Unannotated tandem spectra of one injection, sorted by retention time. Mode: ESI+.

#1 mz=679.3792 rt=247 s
	350.1838  8
	303.3354  7
	241.1197  10
	220.2178  20
	205.1445  16
	183.1622  19
	134.0522  22
	132.0552  100
	96.0792  9
	74.0970  62

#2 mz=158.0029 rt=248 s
	148.0186  6
	125.0028  100
	113.0602  9
	106.9923  28
	102.0920  4
	97.0081  31
	78.9977  11
	72.0815  8

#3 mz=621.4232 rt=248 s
	621.4194  5
	185.1593  12
	183.1624  52
	147.1856  10
	74.0971  100

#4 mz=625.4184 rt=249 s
	612.8297  4
	509.0479  5
	303.3132  4
	205.9100  5
	185.1595  35
	183.1623  21
	147.1858  8
	74.0971  100

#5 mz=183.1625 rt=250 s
	155.1180  8
	138.1281  4
	131.9745  8
	113.9641  14
	74.0971  100
	70.0659  6
	57.0707  7

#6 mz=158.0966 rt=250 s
	158.0965  100
	148.0190  5
	125.0028  82
	113.0601  7
	106.9923  21
	102.0918  3
	97.0081  25
	78.9977  8
	72.0815  7

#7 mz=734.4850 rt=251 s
	185.1591  48
	183.1624  54
	147.1849  11
	74.0970  100

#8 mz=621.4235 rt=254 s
	185.1593  14
	183.1625  52
	147.1859  10
	74.0971  100

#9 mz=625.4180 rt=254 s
	619.3743  5
	322.2515  5
	185.1593  36
	183.1629  28
	155.8392  5
	147.1861  8
	74.0970  100
	58.0191  4

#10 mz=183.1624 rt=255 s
	155.1180  9
	138.1278  4
	131.9744  9
	113.9640  16
	74.0971  100
	70.0659  6
	57.0706  10

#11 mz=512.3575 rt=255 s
	405.3644  4
	403.7914  5
	245.9453  4
	220.0957  20
	185.1593  11
	183.1619  28
	165.1503  5
	147.1851  8
	94.9607  4
	74.0971  100

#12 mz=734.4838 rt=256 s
	489.0650  4
	364.9653  4
	221.8733  7
	185.1597  47
	184.1659  4
	183.1624  58
	147.1857  16
	74.0971  100

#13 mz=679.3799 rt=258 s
	432.8705  7
	350.1876  9
	241.1206  15
	205.1445  12
	185.1596  7
	183.1621  20
	134.0522  22
	132.0553  100
	96.0787  10
	74.0972  60

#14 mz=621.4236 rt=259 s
	185.1594  12
	183.1624  51
	147.1858  10
	74.0971  100

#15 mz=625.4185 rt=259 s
	303.3369  10
	198.1903  5
	185.1595  31
	183.1621  19
	147.1855  13
	74.0971  100

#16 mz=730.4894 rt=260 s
	185.1592  16
	183.1624  77
	147.1856  14
	74.0971  100

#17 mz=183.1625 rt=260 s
	159.9693  5
	155.1180  8
	138.1275  5
	131.9745  8
	127.1230  4
	113.9641  14
	74.0971  100
	70.0658  7
	57.0706  8

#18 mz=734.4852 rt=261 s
	306.7520  5
	303.3304  4
	221.8190  5
	221.7968  6
	185.1594  52
	184.1657  5
	183.1624  47
	147.1856  9
	74.0971  100

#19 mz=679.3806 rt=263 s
	606.1093  7
	352.1846  7
	350.1871  8
	241.1210  15
	205.1443  18
	183.1619  16
	134.0520  19
	132.0552  100
	74.0970  71
	56.0312  7

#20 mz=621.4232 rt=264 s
	185.1595  14
	183.1624  59
	147.1855  10
	74.0971  100

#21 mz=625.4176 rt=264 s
	567.5981  4
	505.1629  5
	448.1338  4
	343.2050  4
	303.3286  5
	185.1598  36
	183.1617  24
	147.1854  12
	74.0971  100

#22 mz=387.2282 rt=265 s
	286.1064  26
	268.0969  100
	260.6079  5
	224.6878  10
	202.6914  6
	123.7495  5
	110.6343  5
	74.0968  11
	73.5204  6
	57.6907  6

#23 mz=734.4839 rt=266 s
	185.1593  50
	183.1624  49
	147.1856  10
	74.0971  100

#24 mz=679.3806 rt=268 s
	352.1836  9
	350.1845  8
	303.3275  12
	241.1205  12
	205.1451  12
	183.1621  20
	134.0521  16
	132.0553  100
	96.0790  11
	74.0971  61

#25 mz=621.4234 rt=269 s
	185.1594  11
	183.1624  51
	147.1856  10
	74.0971  100

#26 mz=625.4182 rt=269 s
	572.2566  5
	364.1663  4
	344.7565  5
	340.7087  5
	236.9507  5
	185.1598  45
	183.1629  27
	147.1853  13
	74.0971  100

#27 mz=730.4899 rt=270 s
	292.2281  5
	185.1597  18
	183.1625  94
	147.1860  14
	74.0971  100

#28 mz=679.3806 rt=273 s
	348.1534  7
	303.3390  9
	241.1211  14
	217.7560  43
	205.1439  17
	183.1628  27
	134.0522  22
	132.0553  100
	96.0787  11
	74.0972  66

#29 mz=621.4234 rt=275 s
	217.2358  6
	185.1591  13
	183.1625  45
	147.1855  10
	74.0971  100

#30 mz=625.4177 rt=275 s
	264.1757  4
	219.0190  26
	187.0088  5
	185.1597  37
	183.1624  19
	147.1868  7
	113.0268  5
	93.1239  5
	74.0971  100

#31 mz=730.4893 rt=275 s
	185.1597  14
	183.1624  74
	147.1860  13
	74.0971  100

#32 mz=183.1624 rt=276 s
	155.1183  7
	138.1280  5
	131.9745  9
	127.1230  4
	113.9640  14
	105.0339  5
	74.0971  100
	70.0658  6
	57.0706  9

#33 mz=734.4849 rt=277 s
	661.7944  6
	556.7407  5
	269.0802  6
	185.1593  46
	183.1625  51
	147.1856  12
	127.8934  4
	74.0971  100
	62.9112  4

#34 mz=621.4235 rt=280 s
	217.2235  11
	185.1595  13
	183.1625  53
	147.1856  8
	74.0971  100

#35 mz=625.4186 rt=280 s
	218.3716  37
	185.1597  37
	183.1617  27
	74.0971  100
	68.5993  6
	55.4994  6
	51.5309  6

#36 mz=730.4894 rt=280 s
	292.2276  5
	185.1594  15
	183.1624  85
	147.1858  11
	74.0971  100

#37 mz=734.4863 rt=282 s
	403.2901  6
	309.2746  6
	303.3349  9
	185.1595  44
	183.1626  49
	147.1852  12
	75.1000  6
	74.0971  100

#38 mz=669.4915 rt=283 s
	669.4924  100
	571.3472  9
	303.3302  15
	163.8424  5
	88.0866  5
	74.0970  10
	59.9973  5

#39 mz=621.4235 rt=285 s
	221.1970  6
	185.1593  14
	183.1626  54
	147.1855  9
	74.0971  100

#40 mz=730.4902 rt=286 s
	577.3923  4
	292.2270  6
	185.1596  17
	183.1626  56
	147.1861  14
	74.0971  100

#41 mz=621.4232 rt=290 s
	185.1595  12
	183.1624  52
	147.1865  9
	74.0971  100

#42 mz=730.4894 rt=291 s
	185.1593  16
	183.1626  71
	147.1857  15
	74.0971  100

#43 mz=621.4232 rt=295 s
	185.1594  10
	183.1626  46
	147.1853  12
	74.0971  100

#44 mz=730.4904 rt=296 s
	442.2018  4
	225.1570  6
	185.1595  16
	183.1624  93
	147.1857  15
	74.0971  100

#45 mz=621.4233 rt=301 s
	621.4218  5
	303.3372  4
	185.1593  11
	183.1625  48
	147.1854  9
	74.0971  100

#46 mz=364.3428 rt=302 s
	221.8869  12
	74.0971  100
	57.0706  12

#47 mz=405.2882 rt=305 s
	204.0168  4
	183.1629  5
	147.1848  6
	108.0299  4
	74.0970  100
	73.8963  4
	72.9446  4
	57.0706  6

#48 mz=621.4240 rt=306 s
	579.7202  4
	430.2175  4
	355.0958  4
	303.3243  8
	185.1593  11
	183.1625  48
	147.1854  11
	74.0971  100
	57.0704  5

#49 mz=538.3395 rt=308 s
	538.3408  7
	385.2925  100
	385.2367  6
	74.0970  14

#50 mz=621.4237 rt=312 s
	185.1591  11
	183.1625  40
	147.1860  9
	74.0971  100

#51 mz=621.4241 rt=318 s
	303.3285  5
	185.1591  11
	183.1623  36
	147.1844  5
	96.0941  4
	74.0971  100

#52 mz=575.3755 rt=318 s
	575.3771  100
	517.3707  24
	503.4232  4
	303.3414  5
	109.0838  4
	81.0006  4
	74.0971  11
	65.8949  4
	63.9328  5
	63.9294  5

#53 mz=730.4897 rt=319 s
	547.9213  4
	517.5944  4
	390.0677  4
	294.2248  5
	185.1599  12
	183.1625  82
	147.1854  12
	80.9485  6
	74.0971  100
	59.0499  7

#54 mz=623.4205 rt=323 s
	303.3236  8
	217.2629  13
	185.1593  26
	183.1626  42
	147.1855  11
	74.0971  100
	59.0497  10

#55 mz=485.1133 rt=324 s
	485.1131  100
	327.8446  4
	133.1015  14
	74.0971  20
	53.9003  4

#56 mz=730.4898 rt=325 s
	303.3429  4
	292.2283  5
	185.1591  21
	183.1625  88
	147.1857  14
	74.0971  100
	59.0499  8

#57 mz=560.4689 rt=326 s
	217.9678  12
	80.9484  6
	74.0971  100
	57.0707  10

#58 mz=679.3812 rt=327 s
	350.1857  10
	303.3239  11
	243.1163  9
	241.1203  12
	205.1440  11
	183.1619  17
	134.0523  19
	132.0552  100
	74.0971  63
	59.0497  9

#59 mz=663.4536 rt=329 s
	663.4626  12
	607.3875  8
	551.3275  34
	495.2661  100
	439.2031  60
	383.1404  48
	327.0783  40
	217.8639  13
	74.0970  8
	57.0706  26

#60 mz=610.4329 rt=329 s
	299.3057  5
	282.2794  19
	281.2957  6
	74.0971  100
	57.0705  13

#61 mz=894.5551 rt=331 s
	700.2360  5
	403.2900  24
	401.2915  21
	292.2287  7
	218.2664  18
	185.1595  26
	183.1626  94
	147.1856  17
	74.0971  100

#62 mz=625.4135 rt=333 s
	185.1593  39
	183.1625  26
	147.1862  10
	117.0913  6
	74.0971  100
	59.0499  32
	57.0342  8

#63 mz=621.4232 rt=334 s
	185.1593  13
	183.1623  55
	147.1856  10
	74.0971  100

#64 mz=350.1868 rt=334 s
	132.0552  71
	96.0788  18
	74.0970  100

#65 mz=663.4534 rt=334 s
	607.3908  9
	551.3281  39
	495.2661  100
	439.2033  60
	383.1409  48
	327.0775  35
	217.9871  11
	74.0969  7
	57.0706  22

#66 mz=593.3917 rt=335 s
	303.3317  7
	185.1599  10
	184.8214  4
	183.1623  47
	148.9301  4
	147.1857  10
	74.0970  100

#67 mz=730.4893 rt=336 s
	292.2288  4
	185.1594  17
	183.1624  89
	147.1857  13
	74.0971  100

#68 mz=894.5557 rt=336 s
	403.2910  21
	401.2933  13
	292.2277  5
	185.1592  28
	183.1624  100
	147.1858  16
	74.0971  86

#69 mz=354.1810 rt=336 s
	303.3287  19
	295.3287  5
	138.9930  6
	134.0524  37
	132.0553  18
	96.0790  21
	74.0970  100

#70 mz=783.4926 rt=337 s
	403.2927  8
	303.3486  10
	303.3147  11
	185.1592  10
	183.1626  94
	147.1857  15
	117.0917  9
	74.0971  100
	59.0499  39
	57.0341  10

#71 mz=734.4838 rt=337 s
	294.2250  4
	185.1595  47
	183.1624  45
	147.1857  11
	74.0971  100

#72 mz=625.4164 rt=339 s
	185.1595  33
	183.1628  21
	147.1857  9
	74.0971  100
	59.0498  10

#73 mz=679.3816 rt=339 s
	350.1866  9
	243.1182  7
	241.1207  18
	205.1445  17
	185.1594  6
	183.1621  22
	134.0524  22
	132.0552  100
	96.0786  10
	74.0971  62

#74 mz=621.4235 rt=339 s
	185.1594  11
	183.1624  50
	147.1856  10
	74.0971  100

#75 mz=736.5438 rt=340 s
	495.2653  6
	439.2047  4
	185.1597  25
	183.1625  14
	147.1852  5
	74.0971  100
	59.0499  15
	57.0706  7

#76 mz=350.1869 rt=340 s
	218.0191  4
	217.9937  10
	132.0552  59
	96.0788  18
	74.0971  100

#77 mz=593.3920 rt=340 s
	399.9463  5
	349.8461  5
	303.3406  5
	224.0231  10
	185.1594  16
	183.1627  48
	170.8749  5
	147.1860  8
	109.0839  5
	74.0971  100

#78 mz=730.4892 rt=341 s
	292.2280  4
	185.1597  17
	183.1625  85
	147.1858  13
	74.0971  100

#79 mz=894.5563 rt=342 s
	405.2884  5
	403.2915  23
	401.2920  16
	294.2242  6
	292.2284  5
	185.1592  30
	183.1624  100
	147.1860  18
	74.0971  84

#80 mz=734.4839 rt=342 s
	294.2266  4
	185.1595  44
	183.1625  44
	147.1856  13
	74.0971  100

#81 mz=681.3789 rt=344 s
	352.1838  9
	243.1181  15
	207.1416  10
	205.1442  11
	185.1592  10
	183.1620  17
	134.0521  44
	132.0551  100
	74.0971  76
	59.0499  17

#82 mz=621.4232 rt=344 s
	185.1595  12
	183.1624  51
	147.1856  10
	74.0971  100

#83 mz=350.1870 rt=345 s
	220.2535  8
	132.0552  63
	96.0790  18
	74.0971  100
	57.0706  4

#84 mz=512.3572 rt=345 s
	185.1597  8
	183.1624  29
	147.1858  7
	133.0862  8
	89.0604  16
	74.0971  100

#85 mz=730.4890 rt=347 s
	292.2281  5
	185.1594  17
	183.1624  89
	147.1857  14
	74.0971  100

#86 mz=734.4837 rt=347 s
	185.1595  49
	183.1623  54
	147.1855  11
	74.0971  100

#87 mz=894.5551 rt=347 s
	405.2865  4
	403.2918  20
	401.2941  14
	303.3153  6
	294.2238  5
	292.2285  5
	185.1593  30
	183.1624  100
	147.1855  15
	74.0970  67

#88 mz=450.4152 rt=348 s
	219.2712  10
	219.2450  9
	74.0971  100
	57.0705  10

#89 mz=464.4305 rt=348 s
	264.1606  6
	217.9101  26
	217.8849  10
	74.0971  100
	57.0706  11

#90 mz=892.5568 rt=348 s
	403.2891  14
	401.2938  22
	292.2283  9
	185.1593  16
	183.1623  100
	147.1855  13
	74.0971  69

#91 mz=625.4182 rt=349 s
	303.3173  5
	185.1594  41
	183.1625  26
	147.1857  6
	74.0971  100

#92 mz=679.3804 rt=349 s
	243.1172  9
	241.1216  21
	217.8151  28
	205.1439  16
	183.1632  24
	134.0528  23
	132.0554  100
	96.0788  9
	74.0971  65
	59.0499  9

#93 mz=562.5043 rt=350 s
	502.7194  7
	411.8282  6
	303.3200  14
	108.0794  5
	74.0971  100
	57.0706  11
	53.9181  5

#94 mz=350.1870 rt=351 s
	303.3411  4
	217.7468  10
	132.0552  68
	96.0788  20
	74.0971  100

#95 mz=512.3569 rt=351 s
	185.1594  9
	183.1622  27
	147.1855  8
	133.0858  10
	89.0604  21
	74.0971  100

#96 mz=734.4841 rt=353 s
	185.1593  36
	183.1623  40
	147.1854  11
	74.0971  100

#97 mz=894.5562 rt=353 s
	696.4860  6
	403.2901  19
	401.2914  11
	303.3195  6
	292.2294  7
	217.8840  35
	185.1595  33
	183.1623  100
	147.1848  14
	74.0971  83

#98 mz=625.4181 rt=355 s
	303.3491  5
	303.3159  5
	185.1594  39
	183.1627  23
	147.1859  7
	75.1003  5
	74.0971  100

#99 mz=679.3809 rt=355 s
	352.1815  8
	350.1861  8
	303.3359  6
	241.1207  14
	237.2367  6
	205.1435  11
	183.1622  20
	134.0524  14
	132.0551  100
	74.0970  61

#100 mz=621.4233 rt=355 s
	185.1594  14
	183.1625  57
	147.1858  8
	74.0971  100

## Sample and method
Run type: blank
Title: ChemProp2-Xenobiotic Metabolism
Keywords: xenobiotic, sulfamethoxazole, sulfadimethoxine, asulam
